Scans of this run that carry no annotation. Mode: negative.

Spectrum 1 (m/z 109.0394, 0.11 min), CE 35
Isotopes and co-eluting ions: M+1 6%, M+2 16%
mz: [95.6102,93.6818,90.6556,78.2345,59.6678,58.6732,58.0202]
int: [85,85,84,96,100,75,76]

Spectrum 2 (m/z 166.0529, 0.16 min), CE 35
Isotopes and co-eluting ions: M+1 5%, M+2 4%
mz: [166.0530,80.9637,79.9559]
int: [100,4,39]

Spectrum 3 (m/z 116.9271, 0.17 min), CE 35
mz: [116.9270,99.9243,73.0280,60.9917]
int: [100,22,3,1]

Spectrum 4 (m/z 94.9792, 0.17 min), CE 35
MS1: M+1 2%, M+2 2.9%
mz: [94.9792,76.9686]
int: [88,100]

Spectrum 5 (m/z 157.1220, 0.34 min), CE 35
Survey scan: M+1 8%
mz: [157.1220,130.0398,113.0594,108.8763,91.0571,60.9567]
int: [100,2,14,3,3,2]

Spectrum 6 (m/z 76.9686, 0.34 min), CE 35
mz: [76.9686,59.9658]
int: [100,1]

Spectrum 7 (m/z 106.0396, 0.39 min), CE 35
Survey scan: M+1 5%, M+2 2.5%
mz: [106.0396,85.8681,65.0131,64.0178,58.9896,50.9811]
int: [100,3,12,7,2,2]

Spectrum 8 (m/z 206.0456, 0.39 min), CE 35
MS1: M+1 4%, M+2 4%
mz: [166.0530,79.9560]
int: [100,7]

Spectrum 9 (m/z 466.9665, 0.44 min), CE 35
mz: [341.9258,166.0533,159.0087,145.1857,122.0338,79.9559]
int: [45,100,36,35,40,34]

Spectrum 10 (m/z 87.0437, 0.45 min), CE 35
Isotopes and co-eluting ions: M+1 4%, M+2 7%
mz: [87.0437,77.5684,70.3928,60.7770,58.5438]
int: [100,4,4,4,4]

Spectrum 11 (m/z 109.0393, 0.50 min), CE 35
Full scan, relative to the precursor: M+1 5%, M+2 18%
mz: [85.8327,84.2176,83.0489,78.6228,69.3428,60.0515,59.1024,51.0522]
int: [83,87,100,83,92,79,82,84]

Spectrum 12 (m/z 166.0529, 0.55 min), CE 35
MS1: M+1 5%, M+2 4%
mz: [166.0530,80.9637,79.9559]
int: [100,3,37]

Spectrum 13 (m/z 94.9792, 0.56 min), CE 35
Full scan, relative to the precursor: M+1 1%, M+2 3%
mz: [94.9792,76.9686]
int: [84,100]

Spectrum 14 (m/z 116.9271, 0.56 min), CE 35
mz: [116.9270,99.9243,73.0280,60.9916]
int: [100,22,4,2]

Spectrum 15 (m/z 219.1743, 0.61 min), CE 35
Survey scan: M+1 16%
mz: [219.1745,75.0635]
int: [100,1]

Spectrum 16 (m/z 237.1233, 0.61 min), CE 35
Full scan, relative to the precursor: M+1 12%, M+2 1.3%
mz: [237.1237,193.1333,166.0529,163.7950,137.1066,116.0952,70.9116]
int: [100,21,2,2,2,2,2]

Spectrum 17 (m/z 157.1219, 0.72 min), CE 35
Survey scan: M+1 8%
mz: [157.1221,113.0592]
int: [100,15]

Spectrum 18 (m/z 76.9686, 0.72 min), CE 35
mz: [76.9686,59.9658]
int: [100,1]

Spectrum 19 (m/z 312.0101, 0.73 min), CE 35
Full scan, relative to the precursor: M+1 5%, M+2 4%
mz: [166.0530,79.9560]
int: [100,7]

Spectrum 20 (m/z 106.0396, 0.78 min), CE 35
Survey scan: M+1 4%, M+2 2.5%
mz: [106.0396,91.1845,82.3115,65.0131,64.0178]
int: [100,4,3,14,11]

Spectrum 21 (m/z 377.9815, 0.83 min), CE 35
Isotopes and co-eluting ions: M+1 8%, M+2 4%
mz: [166.0531,79.9559]
int: [100,7]

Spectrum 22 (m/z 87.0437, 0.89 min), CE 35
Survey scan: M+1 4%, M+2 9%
mz: [87.0437,67.6093,63.9721,54.2880,53.3830]
int: [100,4,5,4,4]

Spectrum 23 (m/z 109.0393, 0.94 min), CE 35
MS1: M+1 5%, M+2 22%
mz: [97.7967,74.2712,56.1414]
int: [94,100,86]

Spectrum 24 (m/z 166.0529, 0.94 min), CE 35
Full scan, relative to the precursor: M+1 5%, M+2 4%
mz: [166.0530,80.9637,79.9559]
int: [100,3,40]

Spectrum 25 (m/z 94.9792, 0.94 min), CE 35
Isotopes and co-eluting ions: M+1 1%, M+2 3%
mz: [94.9792,76.9686]
int: [84,100]

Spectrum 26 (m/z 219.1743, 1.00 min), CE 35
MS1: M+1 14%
mz: [219.1744,219.1146]
int: [100,2]

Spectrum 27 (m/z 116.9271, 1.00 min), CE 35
mz: [116.9270,99.9244,95.9843,73.0280,60.9916]
int: [100,24,1,6,3]

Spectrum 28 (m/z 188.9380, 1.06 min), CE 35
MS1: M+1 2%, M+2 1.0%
mz: [188.9380,114.9634,80.0104,59.9838,56.9944]
int: [100,34,11,10,80]

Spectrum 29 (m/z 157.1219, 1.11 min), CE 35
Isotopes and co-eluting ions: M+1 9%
mz: [157.1221,130.0393,113.0593]
int: [100,3,12]

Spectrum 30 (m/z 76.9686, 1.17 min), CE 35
mz: [76.9686,59.9658]
int: [100,1]

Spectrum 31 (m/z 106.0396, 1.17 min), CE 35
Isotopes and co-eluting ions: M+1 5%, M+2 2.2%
mz: [106.0396,87.8921,65.0132,64.0179]
int: [100,3,15,7]

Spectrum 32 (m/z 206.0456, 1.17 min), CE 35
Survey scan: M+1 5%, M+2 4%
mz: [166.0531,79.9560]
int: [100,8]

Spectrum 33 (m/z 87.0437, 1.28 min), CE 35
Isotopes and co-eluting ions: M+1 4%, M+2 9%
mz: [87.0437,69.2239,64.4920,62.5643]
int: [100,5,6,5]

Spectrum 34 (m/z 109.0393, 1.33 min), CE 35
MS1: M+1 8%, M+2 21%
mz: [76.6552,64.4230,61.9870,60.5988,57.8411,53.1374,50.8650]
int: [96,91,100,87,80,92,89]

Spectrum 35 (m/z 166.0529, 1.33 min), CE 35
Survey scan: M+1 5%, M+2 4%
mz: [166.0530,80.9637,79.9558]
int: [100,3,40]

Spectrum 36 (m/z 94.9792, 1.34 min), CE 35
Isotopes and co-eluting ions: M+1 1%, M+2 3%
mz: [94.9792,76.9686]
int: [85,100]

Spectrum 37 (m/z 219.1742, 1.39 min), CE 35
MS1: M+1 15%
mz: [219.1743,146.8735,64.0421]
int: [100,1,1]

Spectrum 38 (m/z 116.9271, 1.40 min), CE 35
mz: [116.9270,99.9243,73.0280,60.9916,52.9552]
int: [100,23,7,3,1]

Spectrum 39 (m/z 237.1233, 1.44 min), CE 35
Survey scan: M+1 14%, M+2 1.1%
mz: [237.1236,193.1333,166.0532,149.9252,146.9041,132.1228,67.0406,58.9505]
int: [100,15,3,2,2,2,1,1]

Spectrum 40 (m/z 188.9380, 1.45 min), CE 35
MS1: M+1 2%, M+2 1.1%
mz: [188.9380,162.9593,114.9635,99.0411,82.9736,80.0104,59.9838,56.9944]
int: [100,6,24,4,4,5,16,74]

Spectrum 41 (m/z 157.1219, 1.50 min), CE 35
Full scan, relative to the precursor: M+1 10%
mz: [157.1219,118.1193,113.0955,113.0592]
int: [100,3,2,9]

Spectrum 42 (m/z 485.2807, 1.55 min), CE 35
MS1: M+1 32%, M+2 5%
mz: [485.2811,469.2492,53.9214,53.9185]
int: [100,1,5,1]

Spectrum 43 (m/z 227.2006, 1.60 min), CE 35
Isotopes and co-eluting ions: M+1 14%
mz: [227.2470,227.2007,227.1536]
int: [1,100,1]

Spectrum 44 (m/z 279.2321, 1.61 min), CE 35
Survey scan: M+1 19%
mz: [279.2320,261.2214]
int: [100,1]

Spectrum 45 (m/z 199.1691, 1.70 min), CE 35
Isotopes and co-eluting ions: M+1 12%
mz: [199.1691,119.0488,79.9559]
int: [100,27,2]

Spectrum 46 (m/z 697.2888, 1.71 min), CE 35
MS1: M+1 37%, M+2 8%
mz: [297.1249,279.2319,60.9917]
int: [5,6,100]

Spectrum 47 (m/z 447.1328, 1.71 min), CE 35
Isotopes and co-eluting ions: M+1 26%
mz: [447.1328,417.1242,279.2260,243.0173,225.0064,148.9996,124.9999,78.9575,64.0620]
int: [100,1,1,1,7,4,1,6,1]

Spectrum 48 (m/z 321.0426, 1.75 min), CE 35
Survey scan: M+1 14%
mz: [278.2460,242.0895,241.0852,136.0473,135.0438,122.0315,121.0281,120.0522,119.0487,80.9637,79.9559,58.0284]
int: [8,100,5,13,11,44,47,21,17,20,48,8]

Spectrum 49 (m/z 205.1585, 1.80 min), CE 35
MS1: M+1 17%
mz: [205.1980,205.1585,205.1182]
int: [1,100,1]

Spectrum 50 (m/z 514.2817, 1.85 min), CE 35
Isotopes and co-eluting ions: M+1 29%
mz: [514.2824,508.5620,78.9575,57.1439]
int: [100,1,1,5]

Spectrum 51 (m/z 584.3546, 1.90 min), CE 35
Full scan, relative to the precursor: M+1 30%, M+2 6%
mz: [492.3076,437.2655,283.2633,180.0180,179.0101,163.0152,152.9944,124.9995,111.9553,96.9681,78.9576]
int: [4,7,100,10,4,4,65,26,6,6,37]

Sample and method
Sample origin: Mus musculus
Acquired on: Thermo Q Exactive Orbitrap
Preparation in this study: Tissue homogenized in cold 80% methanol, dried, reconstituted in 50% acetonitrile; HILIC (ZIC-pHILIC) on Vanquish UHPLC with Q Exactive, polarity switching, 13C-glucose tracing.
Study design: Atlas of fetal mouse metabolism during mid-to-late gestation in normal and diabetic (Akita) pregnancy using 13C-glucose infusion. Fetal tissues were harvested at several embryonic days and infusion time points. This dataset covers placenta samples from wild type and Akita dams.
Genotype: wild type
Material: placenta
Method: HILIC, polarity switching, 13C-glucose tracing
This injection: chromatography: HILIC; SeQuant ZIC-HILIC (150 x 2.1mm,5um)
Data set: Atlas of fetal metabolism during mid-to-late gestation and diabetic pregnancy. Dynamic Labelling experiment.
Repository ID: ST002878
